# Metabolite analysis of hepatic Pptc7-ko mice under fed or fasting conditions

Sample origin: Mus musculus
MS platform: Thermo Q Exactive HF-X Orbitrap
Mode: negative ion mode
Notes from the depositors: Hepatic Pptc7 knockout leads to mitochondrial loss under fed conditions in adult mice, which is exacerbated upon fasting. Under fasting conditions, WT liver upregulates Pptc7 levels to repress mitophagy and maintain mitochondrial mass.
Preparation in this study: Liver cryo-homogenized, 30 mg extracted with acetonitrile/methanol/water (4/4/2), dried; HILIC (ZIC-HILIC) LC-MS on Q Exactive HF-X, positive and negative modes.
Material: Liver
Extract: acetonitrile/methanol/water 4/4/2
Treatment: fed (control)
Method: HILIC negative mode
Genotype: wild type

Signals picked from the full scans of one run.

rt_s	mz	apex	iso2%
633	144.0656	1.9e6	-
633	227.0226	9.4e5	-
633	278.0126	9.1e5	-
633	212.0922	5.0e5	-
634	170.0454	7.5e5	-
635	171.0767	1.3e6	-
635	116.0244	1.3e6	-
635	169.0069	1.2e6	-
635	414.5464	8.8e5	-
635	518.0999	7.5e5	-
635	808.1188	5.6e5	-
635	291.0767	1.9e6	-
635	150.0333	1.8e6	-
635	335.0747	1.7e6	-
635	231.0981	1.4e6	-
635	457.1695	1.4e6	-
635	382.0997	6.1e5	-
636	79.9562	3.0e6	-
636	242.0514	2.3e6	-
636	376.1010	1.6e6	-
636	215.0322	1.5e6	-
636	113.0234	1.1e6	-
636	346.1074	1.0e6	-
636	318.0761	7.0e5	-
636	337.1007	5.3e5	-
636	184.9754	1.2e6	-
637	130.0500	1.5e6	-
637	148.9904	7.3e5	-
637	116.0456	7.0e5	-
637	103.0390	3.1e6	-
637	281.9774	2.5e6	-
637	87.0077	2.2e6	-
637	337.0773	1.4e6	-
637	305.0445	1.4e6	-
637	310.1016	1.2e6	-
637	168.9803	1.1e6	-
637	115.0390	1.1e6	-
637	190.0147	6.4e5	-
637	167.9963	6.4e5	-
637	260.0773	6.1e5	-
637	278.5283	6.0e5	-
637	119.9751	5.4e5	-
637	278.9809	5.1e5	-
638	195.9051	3.5e6	-
638	207.0140	2.9e6	-
638	392.5650	2.9e6	-
638	580.0461	2.3e6	-
638	388.0453	2.3e6	-
638	328.9807	2.1e6	-
638	191.0190	1.9e6	-
638	250.0071	1.4e6	-
638	506.0576	1.3e6	-
638	75.0076	1.3e6	-
638	153.9806	1.2e6	-
638	192.9107	1.2e6	-
638	165.0396	1.2e6	-
638	196.9027	1.0e6	-
638	321.0490	1.0e6	-
638	636.0421	9.9e5	-
638	348.0866	9.9e5	-
638	270.1094	9.5e5	-
638	254.9813	8.7e5	-
638	399.0264	8.7e5	-
638	207.9371	8.5e5	-
638	246.9548	8.0e5	-
638	378.0970	7.9e5	-
638	88.9869	6.0e5	-
638	314.0644	5.8e5	-
638	327.9841	5.5e5	-
638	172.0244	5.1e5	-
638	137.9857	5.1e5	-
639	85.0284	4.1e6	-
639	202.9776	2.4e6	-
639	116.0343	1.4e6	-
639	96.9751	1.3e6	-
639	111.0077	1.3e6	-
639	418.0926	1.1e6	-
639	762.0289	9.4e5	-
639	160.0242	7.8e5	-
639	209.0297	6.1e5	-
639	166.0171	6.0e5	-
639	299.0165	5.4e5	-
639	406.0014	4.8e6	-
639	177.0396	1.9e6	-
639	350.5272	1.7e6	-
639	163.0239	1.5e6	-
639	124.9999	9.6e5	-
639	494.0470	7.2e5	-
639	111.0189	7.1e5	-
639	152.0013	6.4e5	-
639	234.9754	6.1e5	-
639	175.0604	5.8e5	-
639	123.9010	5.2e5	-
639	140.9852	5.2e5	-
639	190.0351	5.1e5	-
639	276.9312	5.0e5	-
640	229.0116	9.7e5	-
640	563.0678	7.1e5	-
640	155.9460	6.3e5	-
640	557.0793	6.1e5	-
